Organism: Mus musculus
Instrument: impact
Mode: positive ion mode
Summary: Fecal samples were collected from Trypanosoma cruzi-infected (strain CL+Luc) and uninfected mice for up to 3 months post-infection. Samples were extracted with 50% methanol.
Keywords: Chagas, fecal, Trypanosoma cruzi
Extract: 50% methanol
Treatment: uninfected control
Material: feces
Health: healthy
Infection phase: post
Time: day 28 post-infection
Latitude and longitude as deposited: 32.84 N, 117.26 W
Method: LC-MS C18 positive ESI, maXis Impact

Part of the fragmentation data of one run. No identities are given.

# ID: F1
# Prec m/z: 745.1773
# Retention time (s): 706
#Product m/z|int
117.0949|590
380.2471|616
389.2505|522
409.2695|866
409.7678|418
438.2899|1131
447.2941|789
467.3102|1063
467.8165|522
496.3308|726
496.8347|476
505.3365|671
525.3535|731
525.8534|539
554.3708|471
563.3784|724
621.4255|455
679.4559|667
725.4993|9697
725.8323|9224
726.1686|5649
726.5012|2703
726.8347|1050
737.5042|540
741.1792|889
741.5134|3191
741.8444|1187
745.1785|10000

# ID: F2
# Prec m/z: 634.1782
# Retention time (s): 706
#Product m/z|int
90.9815|371
117.0966|395
158.9697|1203
226.9537|2615
388.2486|332
403.2586|292
424.7708|247
431.2769|277
438.2935|409
446.2869|308
446.7886|304
460.3081|346
475.3111|296
475.8066|239
482.3178|379
496.3326|476
504.3359|259
519.3425|284
525.3492|255
525.8600|243
549.3619|237
583.3975|253
630.6786|523
630.9377|267
631.1816|290
631.4097|1203
632.4066|342
634.1800|10000

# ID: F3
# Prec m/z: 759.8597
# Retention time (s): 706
#Product m/z|int
117.0959|504
175.1381|397
402.2601|382
409.2693|453
409.7729|309
431.2819|409
438.2943|353
447.3003|393
460.3051|436
467.3121|405
467.8141|305
489.3253|292
496.3351|399
505.3390|299
518.3471|342
525.3552|482
547.3702|297
554.3770|313
563.3800|333
621.4189|361
665.4514|313
679.4625|372
737.5031|364
740.1755|952
740.5118|1143
740.8448|714
741.1789|415
759.8594|10000

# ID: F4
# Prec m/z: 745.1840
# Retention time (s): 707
#Product m/z|int
117.0970|606
175.1388|432
380.2525|556
389.2519|628
409.2704|591
409.7722|569
438.2928|958
438.7932|510
447.2952|644
467.3116|739
467.8164|488
496.3349|835
496.8372|437
505.3368|646
525.3575|625
525.8561|410
621.4207|526
679.4609|618
725.5009|6753
725.8369|7261
726.1707|4895
726.5059|2345
726.8412|731
737.5066|650
741.1760|518
741.5153|1625
741.8433|758
745.1834|10000

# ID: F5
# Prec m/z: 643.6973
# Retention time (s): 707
#Product m/z|int
117.0970|2649
133.0907|2800
157.1263|2421
389.2527|2408
396.2494|2295
403.2499|2534
409.2677|3088
409.7764|2496
431.2826|2712
438.2906|2825
439.2830|2307
447.2928|2257
467.8128|2637
468.3096|2534
483.3086|2269
496.3319|4072
512.3338|2788
525.3528|3103
526.3539|2725
533.3525|2421
541.3570|2737
562.3676|2358
583.3944|2976
640.4101|8032
640.9152|10000
641.4210|7402
641.6763|4060
641.9327|3391

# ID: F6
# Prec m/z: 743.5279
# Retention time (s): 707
#Product m/z|int
117.0956|209
389.2564|214
409.2740|322
409.7723|196
438.2928|335
438.7953|224
447.2970|407
467.3127|505
496.3305|264
496.8355|233
505.3324|288
525.3518|266
525.8552|207
554.3776|252
563.3762|355
621.4209|327
679.4680|323
725.4995|2323
725.8383|2463
726.1696|1180
726.5087|382
737.5103|387
740.1770|6748
740.5117|10000
740.8470|6255
741.1807|3511
741.5142|1340
741.8483|397

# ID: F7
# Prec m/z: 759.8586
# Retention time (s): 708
#Product m/z|int
117.0965|488
373.2412|296
380.2474|303
402.2639|363
409.2687|314
431.2830|677
433.2834|296
438.2906|590
438.7939|328
447.2969|304
460.3016|355
467.3109|588
467.8143|312
489.3264|539
491.3179|343
496.3340|416
518.3470|446
547.3666|398
576.3861|324
605.4069|294
607.4064|296
679.4660|437
723.4909|307
737.5048|298
740.1781|609
740.5143|643
740.8481|521
759.8602|10000

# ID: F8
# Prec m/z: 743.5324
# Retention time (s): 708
#Product m/z|int
117.0955|424
186.1279|346
380.2530|421
389.2545|334
409.2690|480
438.2917|715
447.2953|519
467.3098|573
467.8193|356
496.3320|488
496.8369|294
505.3361|445
525.3538|405
554.3746|428
563.3788|303
621.4209|439
679.4597|396
725.5013|2974
725.8364|3081
726.1700|1525
726.5007|468
737.5033|475
740.1771|6411
740.5107|10000
740.8461|6567
741.1800|3484
741.5122|1370
741.8454|470

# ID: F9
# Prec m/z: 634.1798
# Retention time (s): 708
#Product m/z|int
90.9811|189
158.9689|809
226.9566|1730
366.2326|251
380.2472|216
389.2549|216
409.2705|247
431.2838|398
432.2718|204
438.2892|244
446.2929|191
447.2964|258
467.3161|367
482.3145|213
489.3268|310
490.3158|396
496.3369|289
504.3428|244
518.3496|310
525.3497|364
540.3578|202
548.3578|198
563.3815|192
612.4218|204
631.1700|254
631.4033|583
632.4041|211
634.1789|10000

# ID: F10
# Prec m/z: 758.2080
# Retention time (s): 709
#Product m/z|int
117.0964|4839
175.1381|4814
186.1295|4534
402.2618|4182
409.2698|5459
431.2810|5239
433.2826|4495
438.2899|7559
447.2989|4158
460.3036|5415
467.3130|6250
489.3235|5459
489.8286|4028
496.3336|5039
496.8347|4712
505.3394|3860
518.3480|4646
525.3554|4849
547.3620|4495
563.3794|3916
737.5069|3997
740.1796|4680
740.5104|5073
754.8533|7632
755.1857|10000
755.5194|7280
755.8571|4824
756.4974|5073

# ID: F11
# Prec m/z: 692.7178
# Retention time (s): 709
#Product m/z|int
117.0965|566
133.0914|369
157.1271|367
175.1376|408
197.1185|331
226.9577|411
388.2428|500
424.2755|464
438.2931|387
439.2808|470
446.2853|375
461.2929|406
467.3085|324
468.2978|490
475.3084|398
482.3158|403
497.3210|605
504.3314|338
505.3308|403
525.3514|334
577.3796|384
612.4184|324
613.4056|338
620.4131|375
689.2173|1052
689.4538|835
689.7119|744
692.7180|10000

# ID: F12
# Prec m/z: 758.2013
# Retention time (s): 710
#Product m/z|int
99.0854|6665
117.0954|8950
175.1367|7930
233.1775|5234
380.2474|5479
389.2523|6304
409.2675|10000
431.2783|8276
433.2751|5874
438.2887|6509
447.2921|7046
460.2978|7485
467.3097|6641
489.3173|6846
496.3295|5234
496.8368|5044
505.3365|5015
518.3444|6851
525.3528|6479
547.3601|6372
554.3737|5107
723.4868|6582
737.5003|6465
740.1724|5571
740.5083|6431
754.8433|7603
755.1804|9219
755.5210|5688

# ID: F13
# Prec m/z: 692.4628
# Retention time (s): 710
#Product m/z|int
117.0940|842
226.9538|1020
366.2302|636
374.2321|621
439.2838|670
446.2842|779
447.2800|719
482.3160|653
504.3285|599
511.3322|736
518.8435|599
526.3421|593
533.3470|645
554.3677|820
562.3721|745
563.3663|613
569.3748|727
570.3648|788
577.3799|745
583.3908|610
584.3835|576
635.4137|633
681.4420|576
688.9572|1186
689.2004|831
689.4614|1819
689.7213|702
692.4617|10000

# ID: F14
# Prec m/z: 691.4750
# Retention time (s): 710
#Product m/z|int
117.0952|4226
175.1371|2979
226.9565|3647
233.1809|2812
402.2589|2568
403.2496|2781
409.2656|3025
410.2588|3069
417.2643|3601
438.2847|3162
468.3032|3420
489.3261|3010
496.8323|2781
497.3155|2827
504.3268|3284
518.3365|2629
525.3507|3738
533.3467|2629
540.3597|2629
554.3705|3223
562.8678|3267
563.3678|3813
569.3712|2629
670.9429|3738
688.9604|4834
689.2082|9712
689.4573|10000
689.7122|4500

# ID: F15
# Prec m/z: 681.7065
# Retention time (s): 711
#Product m/z|int
117.0948|338
157.1270|328
409.2679|307
410.2559|511
417.2616|467
419.2704|308
439.2814|437
439.7808|416
447.2925|444
453.2964|317
497.3201|312
504.3245|361
519.3320|354
548.3602|328
555.3549|338
584.3745|382
599.3905|308
628.4188|338
666.9417|326
667.4496|396
677.9514|444
678.2018|1418
678.4453|1660
678.6995|1010
678.9489|386
679.4067|444
679.4611|588
681.7051|10000

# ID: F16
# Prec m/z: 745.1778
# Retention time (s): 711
#Product m/z|int
117.0954|516
175.1361|336
380.2461|505
389.2522|557
409.2684|912
409.7688|354
438.2893|830
438.7912|468
447.2928|600
467.3109|893
467.8129|453
496.3312|772
496.8334|372
505.3325|563
525.3512|703
525.8521|431
554.3725|482
554.8713|346
563.3769|490
583.3943|400
621.4202|479
679.4576|444
725.4975|2013
725.8331|1931
726.1685|1104
726.5048|495
737.5014|652
745.1794|10000

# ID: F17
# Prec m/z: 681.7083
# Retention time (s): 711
#Product m/z|int
89.0641|323
133.0908|395
175.1372|318
177.1157|334
226.9535|398
403.2489|374
417.2658|332
439.2771|327
446.2867|360
467.3063|344
468.3011|315
475.3112|386
496.3310|540
497.3166|464
504.3266|407
526.8481|335
555.3605|353
562.3712|390
563.3687|369
599.3876|341
666.9441|356
667.1977|321
678.2033|1305
678.4474|1108
678.7038|590
678.9528|556
679.4581|450
681.7079|10000

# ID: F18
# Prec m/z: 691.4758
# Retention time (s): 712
#Product m/z|int
99.0848|3892
117.0968|7783
133.0910|3296
175.1360|6069
226.9530|5049
380.2448|3660
402.2608|3411
409.2747|4045
410.2617|4529
424.2682|3564
438.2916|3545
439.2809|4644
446.2791|3545
467.3083|3757
489.3114|4297
496.3339|3911
526.3459|6069
547.3672|4065
555.3611|3564
577.3766|3623
613.9028|3835
642.4407|3604
656.4406|4104
670.9572|5513
688.9585|7920
689.2076|9941
689.4528|10000
689.7087|3911

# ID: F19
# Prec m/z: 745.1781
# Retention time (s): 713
#Product m/z|int
117.0957|381
175.1360|307
186.1273|371
380.2486|428
389.2510|449
409.2681|704
409.7690|342
438.2885|778
438.7901|349
447.2925|575
467.3093|820
467.8120|366
496.3297|711
496.8327|338
505.3338|485
525.3498|566
525.8550|362
554.3732|464
563.3770|351
583.3937|314
621.4165|360
679.4572|486
725.4962|911
725.8317|978
726.1642|486
737.5013|668
738.5043|250
745.1785|10000

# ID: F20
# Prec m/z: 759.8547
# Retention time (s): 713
#Product m/z|int
99.0851|257
117.0953|275
157.1257|242
175.1360|397
373.2381|261
380.2476|268
389.2514|282
402.2586|421
409.2669|331
431.2796|492
433.2759|350
438.2881|424
447.2958|419
460.3010|432
467.3083|383
489.3227|444
489.8248|233
496.3315|365
505.3347|292
518.3408|411
525.3521|259
547.3665|279
554.3706|276
621.4185|231
679.4598|281
723.4858|251
737.4990|295
759.8547|10000

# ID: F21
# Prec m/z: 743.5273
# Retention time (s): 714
#Product m/z|int
117.0955|3250
175.1362|2588
380.2485|4292
389.2500|3135
409.2673|5005
438.2880|5591
438.7903|2876
447.2923|3948
467.3096|5903
467.8102|2617
496.3304|5215
496.8303|2515
505.3346|3374
525.3493|4270
525.8528|2413
554.3701|2839
563.3732|3154
621.4144|3777
679.4572|4290
725.4931|4824
725.8340|5278
726.1678|2539
737.4976|4744
740.1691|5552
740.2430|2330
740.5037|10000
740.8430|5371
741.1740|2583

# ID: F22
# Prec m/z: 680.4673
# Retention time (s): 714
#Product m/z|int
117.0951|1984
157.1257|2654
389.2465|1921
409.2696|1984
410.2559|1838
431.2744|2561
446.2894|2046
447.2814|1787
453.2958|2788
467.3059|2046
468.3020|2986
475.3129|2169
475.8122|2118
482.3146|2469
496.8335|2035
504.3257|2842
505.3247|2520
518.3389|1838
548.3542|1891
562.3730|1901
569.3805|2067
628.4139|1849
677.4042|9751
677.9509|4536
678.2051|9326
678.4476|10000
678.7040|3171
678.9583|2118

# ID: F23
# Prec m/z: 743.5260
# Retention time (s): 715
#Product m/z|int
117.0954|5342
175.1363|4207
186.1270|3218
380.2462|5063
389.2503|5220
409.2677|6431
409.7690|3276
438.2883|7842
438.7902|3579
447.2917|6836
467.3097|8506
467.8112|4197
496.3296|7871
496.8304|3884
505.3330|4968
525.3518|5425
554.3715|4375
563.3755|5015
621.4180|5239
679.4579|6655
725.4982|4631
725.8302|4985
737.4988|6387
738.5051|2913
740.1728|4929
740.5043|10000
740.8403|5430
741.1738|2844

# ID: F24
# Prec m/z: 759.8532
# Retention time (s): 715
#Product m/z|int
117.0953|355
175.1365|277
373.2408|281
380.2476|234
402.2610|359
409.2686|446
431.2803|422
433.2774|308
438.2898|362
438.7901|213
447.2923|265
460.3033|413
460.8012|213
467.3100|376
467.8133|284
489.3224|415
489.8243|222
496.3317|357
505.3326|226
518.3433|294
525.3495|267
547.3613|373
554.3693|236
621.4172|217
665.4465|228
723.4871|273
737.4977|346
759.8547|10000

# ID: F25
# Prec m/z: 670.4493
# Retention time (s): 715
#Product m/z|int
158.9651|459
175.1358|419
226.9528|711
388.2441|553
403.2570|384
417.2624|542
424.2714|565
432.2760|553
475.3100|650
504.3209|642
526.3369|441
533.3433|626
548.3500|433
555.3591|509
569.3749|485
577.3700|410
606.4002|408
627.9211|390
649.4382|425
651.4342|499
656.4378|509
666.9441|1195
667.1973|1666
667.4445|2342
667.6989|1248
667.7855|390
667.9482|1043
670.4478|10000

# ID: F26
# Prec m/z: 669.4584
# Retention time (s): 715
#Product m/z|int
117.0953|1724
157.1259|2167
158.9667|3748
175.1345|1453
177.1131|1460
226.9544|3860
417.7689|1370
438.2868|1422
439.2773|1512
446.2817|1738
461.2994|1617
467.3119|1805
468.3116|1610
497.8189|1663
504.3309|1346
525.3486|1686
533.3441|1610
540.3557|1498
548.3598|2062
555.3539|2159
562.3647|1482
569.3765|1355
598.4030|1543
666.9448|7549
667.1962|10000
667.4457|9912
667.6985|4102
667.9489|2002

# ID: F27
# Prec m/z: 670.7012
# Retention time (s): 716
#Product m/z|int
87.0491|298
117.0964|372
133.0914|313
158.9679|263
381.2420|285
403.2448|257
410.2646|262
417.2635|417
425.2662|281
431.2879|285
432.2719|254
446.2878|360
453.2992|468
468.3035|334
490.3113|296
504.3275|315
519.3324|287
526.3434|278
533.3480|353
540.3592|295
540.8596|268
555.3652|301
562.3762|353
656.4369|343
667.1950|832
667.4493|778
667.6959|440
670.7020|10000

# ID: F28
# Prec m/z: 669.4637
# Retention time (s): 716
#Product m/z|int
87.0494|2402
158.9675|2773
175.1372|1716
226.9552|6631
347.2141|1920
389.2513|2374
395.2534|2717
402.2570|1920
417.2703|2986
439.2817|1846
467.3137|1948
468.3062|2235
482.3159|2430
489.3210|2301
490.3143|2255
496.3345|1846
504.8273|2162
526.8498|1864
554.3599|1698
555.3652|2764
599.3915|1698
648.9317|1855
666.9458|8413
667.2003|9287
667.4500|10000
667.7072|5342
667.7881|1781
667.9498|1985

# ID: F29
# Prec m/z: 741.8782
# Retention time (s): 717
#Product m/z|int
117.0957|4385
175.1359|4265
186.1292|3435
313.2018|2666
351.2276|3098
380.2491|6406
389.2522|5864
409.2691|7422
409.7717|2930
438.2897|9761
438.7930|3762
447.2932|6143
467.3114|10000
467.8131|5171
496.3325|7925
496.8330|4421
505.3355|5215
525.3533|6597
525.8539|3662
554.3731|4966
554.8727|3411
563.3776|5420
583.3943|3330
621.4192|4883
679.4605|6724
737.5022|7451
740.1714|3105
740.2448|3167

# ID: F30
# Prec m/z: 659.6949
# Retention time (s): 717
#Product m/z|int
117.0962|463
177.1195|276
226.9543|315
409.2662|339
410.2603|351
453.2974|277
453.7980|344
460.3049|274
497.3264|431
504.3259|305
505.3309|249
511.3341|335
533.3517|341
540.3571|349
554.3734|384
555.3663|294
569.3826|256
598.4008|330
644.9398|328
645.1869|413
645.4417|301
655.9414|308
656.1963|3357
656.4404|2969
656.6903|1469
656.9461|1216
657.1943|432
659.6962|10000

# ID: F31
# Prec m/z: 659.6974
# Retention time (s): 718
#Product m/z|int
89.0639|317
117.0954|532
366.2365|309
409.2664|403
438.2896|383
446.2907|270
447.2953|280
453.2978|354
467.8129|288
477.3133|289
482.3194|331
497.3240|323
504.3294|257
511.3399|357
518.3461|280
525.8585|288
533.8538|249
540.3582|388
540.8582|344
554.3793|309
591.3941|291
645.1845|322
655.9379|297
656.1895|2194
656.4409|2220
656.6893|983
656.9472|440
659.6962|10000

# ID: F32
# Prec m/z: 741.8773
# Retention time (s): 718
#Product m/z|int
117.0958|3955
175.1368|4233
186.1277|2908
351.2284|3005
380.2492|5576
389.2544|6318
409.2688|8623
409.7731|3872
438.2909|10000
438.7920|4729
447.2952|7954
467.3119|9990
467.8125|5332
496.3321|8936
496.8337|4697
505.3348|5991
525.3538|7954
525.8539|4324
554.3745|6118
554.8765|3586
563.3774|5640
583.3957|4307
612.4158|2874
621.4199|4812
679.4633|6211
737.5029|7759
738.5079|3494
740.2477|3677

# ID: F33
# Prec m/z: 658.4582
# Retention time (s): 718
#Product m/z|int
115.0803|1127
216.9265|1220
381.2371|1072
395.2557|925
424.2758|1138
431.2829|1050
432.2742|771
438.2908|1050
447.2917|1334
453.2975|1149
467.3102|1116
475.3089|1154
482.3243|1149
489.3246|979
496.3316|1373
511.3380|1017
525.3542|941
525.8500|782
540.3506|1034
555.3732|837
584.3805|793
644.9357|853
651.4233|799
655.9397|4973
656.1915|10000
656.4420|6899
656.6954|4924
656.9456|2156

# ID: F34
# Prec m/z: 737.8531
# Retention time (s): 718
#Product m/z|int
99.0858|2854
115.0803|2705
117.0954|8145
157.1091|2322
157.1265|4402
175.1368|6147
186.1284|3628
233.1773|4414
351.2270|3083
371.2441|2642
380.2491|6987
389.2538|6953
409.2695|8364
438.2917|8350
438.7936|3276
447.2934|9790
467.3124|10000
467.8122|3745
496.3328|7837
496.8351|3684
505.3383|8184
525.3546|7017
525.8560|3049
554.3761|4626
563.3762|6377
583.3962|3674
621.4177|5239
679.4625|5625

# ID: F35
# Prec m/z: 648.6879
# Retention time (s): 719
#Product m/z|int
117.0968|547
175.1362|449
409.2650|474
438.2889|1080
447.2913|620
467.3000|591
468.3076|405
489.3280|430
496.3379|442
496.8376|617
504.3308|529
525.3473|569
547.3654|478
554.3761|605
576.3840|532
583.8968|394
634.1777|1153
634.4351|1817
644.9371|1474
645.1843|7917
645.2924|427
645.4323|6369
645.6844|5272
645.9439|1952
646.1812|624
646.4283|1689
646.9310|1236
648.6923|10000

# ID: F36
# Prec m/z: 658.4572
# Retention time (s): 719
#Product m/z|int
117.0944|1852
133.0903|1022
197.1191|987
388.2470|1525
424.2765|1168
431.2827|981
438.2914|1431
439.2785|981
454.2837|1232
475.3069|1069
477.3047|1110
482.3165|1309
496.3357|1390
504.3278|1256
525.3546|1396
526.3411|1290
533.3566|1617
540.3574|1127
555.3661|1227
562.3729|1086
569.3778|1647
584.3923|1267
623.3980|1296
655.9437|6333
656.1949|10000
656.4432|8403
656.6974|2908
656.9488|1052

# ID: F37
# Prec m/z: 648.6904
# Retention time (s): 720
#Product m/z|int
99.0861|384
117.0954|479
186.1302|351
375.2362|344
380.2520|634
424.2838|323
438.2878|338
467.3131|444
482.3222|439
496.3293|374
511.3357|404
525.3531|434
525.8611|363
533.3590|401
554.3732|349
563.3727|331
583.3923|409
633.9302|391
634.1761|361
634.4252|456
644.9382|346
645.1855|4854
645.4359|4233
645.6908|3269
645.9423|1261
646.4362|772
646.9415|662
648.6925|10000

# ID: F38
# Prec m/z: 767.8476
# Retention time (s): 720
#Product m/z|int
99.0860|186
117.0955|394
158.9667|232
175.1365|229
186.1305|212
226.9552|634
482.3238|238
496.3307|204
621.4244|197
728.9921|189
729.2419|184
729.5015|189
744.8481|8716
745.1829|10000
745.5197|6577
745.8526|3794
746.1885|1328
746.5252|535
751.5045|239
764.1937|2788
764.4560|297
764.5283|3362
764.8648|3328
765.0202|229
765.1950|1665
765.2792|235
765.5341|867
765.8523|277

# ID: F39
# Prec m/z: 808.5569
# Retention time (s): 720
#Product m/z|int
99.0857|527
117.0955|457
157.1273|453
175.1360|421
388.2451|334
389.2490|286
417.2640|371
438.2970|402
446.2952|337
446.7918|321
447.2952|342
460.3102|319
467.3147|491
496.8329|300
504.3307|582
505.3397|321
525.3500|262
533.3503|406
554.3718|303
562.8732|266
679.4615|327
737.5002|377
745.1869|471
759.5221|626
759.8564|780
760.1940|597
795.5557|266
808.5579|10000

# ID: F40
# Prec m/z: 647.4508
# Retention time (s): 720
#Product m/z|int
117.0947|400
175.1361|481
380.2475|388
402.2586|453
409.2698|405
417.2692|374
424.2755|383
438.2896|495
438.7905|674
461.2942|403
467.3086|456
467.8226|372
489.3242|780
490.3237|467
496.3336|1076
504.8320|433
519.3410|506
547.3625|612
554.3751|581
562.3721|542
583.8968|534
634.4355|503
644.4329|467
644.9358|5981
645.1848|10000
645.4396|5894
645.6874|3835
645.9407|1606

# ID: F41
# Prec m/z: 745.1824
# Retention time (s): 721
#Product m/z|int
117.0963|331
175.1365|292
186.1280|259
351.2272|266
380.2498|453
389.2535|447
409.2700|661
409.7729|231
438.2910|739
438.7933|406
447.2954|548
467.3126|717
467.8149|378
496.3324|671
496.8334|354
505.3360|463
525.3546|513
525.8559|370
554.3737|407
554.8785|280
563.3783|417
583.3957|266
583.8987|234
621.4209|434
679.4616|469
737.5024|616
738.5073|279
745.1832|10000

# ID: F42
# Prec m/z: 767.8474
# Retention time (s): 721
#Product m/z|int
117.0953|211
175.1406|316
226.9547|436
380.2478|169
389.2512|196
431.2855|191
453.3003|158
728.9811|245
729.2532|232
729.9968|178
744.4386|155
744.8482|8193
744.9628|181
745.1840|10000
745.5165|7017
745.8507|3218
746.1852|1796
746.5170|426
746.8635|241
763.8599|175
764.0721|189
764.1945|3567
764.5306|5195
764.8636|3374
765.1970|1689
765.5258|1117
765.7587|228
765.8615|240

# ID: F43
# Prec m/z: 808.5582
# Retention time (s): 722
#Product m/z|int
117.0955|336
157.1280|275
175.1379|319
186.1299|293
388.2496|278
409.2667|292
417.2669|383
438.2914|368
446.2909|444
447.2950|330
463.2935|349
467.3136|555
475.3108|418
496.3350|432
504.3314|394
505.3426|330
525.3505|363
533.8593|327
562.3790|354
562.8810|330
563.3779|290
621.4199|309
744.8494|390
759.5267|475
759.8566|698
760.1907|343
795.5431|321
808.5582|10000

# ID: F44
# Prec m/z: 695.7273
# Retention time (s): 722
#Product m/z|int
226.9545|935
233.1808|343
380.2517|341
389.2519|288
438.2881|315
439.2821|320
467.3094|517
497.3312|315
525.3538|595
554.3760|316
555.3732|396
583.4031|331
659.9420|377
681.4592|1185
681.7065|1329
681.9667|967
682.2055|366
692.2081|348
692.4671|5327
692.7190|10000
692.9688|7529
693.1140|361
693.2183|4844
693.3933|318
693.4713|2371
693.7189|1097
693.9671|606
695.7261|3633

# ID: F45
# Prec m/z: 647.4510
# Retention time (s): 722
#Product m/z|int
158.9687|817
380.2454|643
388.2472|656
402.2574|598
409.2686|887
431.2798|623
439.2935|726
446.2893|697
467.3132|874
489.3228|1010
496.3293|726
504.3313|738
518.3447|565
518.8478|598
525.3651|668
548.3648|557
548.8605|536
554.3781|540
583.3936|1167
605.9118|639
621.4240|548
644.9343|5483
645.1860|10000
645.4367|6816
645.6910|3789
645.9395|1538

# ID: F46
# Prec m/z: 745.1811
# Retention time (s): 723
#Product m/z|int
117.0955|385
175.1371|331
186.1281|287
351.2278|268
380.2487|453
389.2524|480
409.2696|645
409.7713|282
438.2901|817
438.7923|403
447.2953|615
467.3111|923
467.8138|442
496.3314|705
496.8328|406
505.3363|475
525.3527|607
525.8546|385
554.3743|444
554.8759|277
563.3768|455
583.3949|353
612.4164|266
621.4188|498
679.4611|569
737.5029|625
738.5078|270
745.1816|10000

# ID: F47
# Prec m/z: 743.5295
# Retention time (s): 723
#Product m/z|int
117.0957|5278
175.1372|3879
186.1277|3201
313.2017|2632
371.2423|2585
380.2488|5127
389.2529|5601
409.2693|7710
409.7720|2588
438.2908|10000
438.7931|3943
447.2950|7437
467.3122|8657
467.8129|4626
496.3316|7954
496.8338|4163
505.3368|6846
525.3536|6260
525.8536|3210
554.3738|4995
563.3785|5825
583.3927|3562
621.4177|5728
679.4617|6851
680.4642|2617
737.5022|8154
738.5078|2874
740.2440|2590

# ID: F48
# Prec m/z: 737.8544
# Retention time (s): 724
#Product m/z|int
99.0858|2739
115.0803|2869
117.0954|8418
157.1077|2544
157.1262|4163
175.1373|5229
186.1295|3083
233.1777|4124
313.2017|3020
331.2115|3000
351.2280|3540
380.2498|4854
389.2530|6553
409.2692|8325
438.2902|7954
438.7924|3459
447.2954|10000
467.3123|8223
467.8147|3792
496.3321|6968
505.3355|7358
525.3543|6919
525.8563|2700
554.3741|4663
563.3754|7373
583.3947|3110
621.4185|7773
679.4607|7256

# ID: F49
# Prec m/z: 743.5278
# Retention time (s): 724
#Product m/z|int
117.0955|5664
175.1370|5142
186.1276|3987
233.1784|3020
351.2285|3020
380.2488|5298
389.2520|6323
409.2687|8027
409.7690|3394
438.2884|10000
438.7906|4436
447.2937|7773
467.3101|9927
467.8112|5186
496.3307|8428
496.8319|5435
505.3351|7402
525.3527|7588
525.8536|4192
554.3713|5693
554.8770|3242
563.3761|6641
583.3928|4509
612.4136|2954
621.4172|6860
679.4597|6914
737.5010|9253
738.5048|3997

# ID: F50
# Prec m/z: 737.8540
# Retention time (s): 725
#Product m/z|int
99.0859|3616
115.0798|3552
117.0957|10000
157.1260|4387
175.1377|7549
186.1275|4749
233.1777|5093
313.2005|3110
371.2417|3259
380.2480|6113
389.2524|7881
409.2686|9932
409.7694|3210
438.2881|9614
447.2954|9751
467.3090|9082
467.8138|4375
496.3332|7720
496.8333|3767
505.3333|9272
525.3542|7856
525.8531|3083
554.3718|4771
563.3745|7529
583.3925|4524
612.4130|3220
621.4167|7217
679.4592|9062

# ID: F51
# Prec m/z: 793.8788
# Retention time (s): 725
#Product m/z|int
117.0959|511
157.1257|331
175.1352|469
186.1276|516
380.2510|305
395.2526|437
409.2642|383
424.2788|336
438.2903|557
447.2924|474
453.2925|593
453.7984|321
467.3118|431
482.3135|619
496.3341|408
496.8334|323
511.3360|565
540.3561|345
569.3774|352
569.8773|374
621.4146|316
679.4622|367
744.8478|1044
745.1801|1379
745.5168|909
745.8429|329
767.5115|335
793.8781|10000
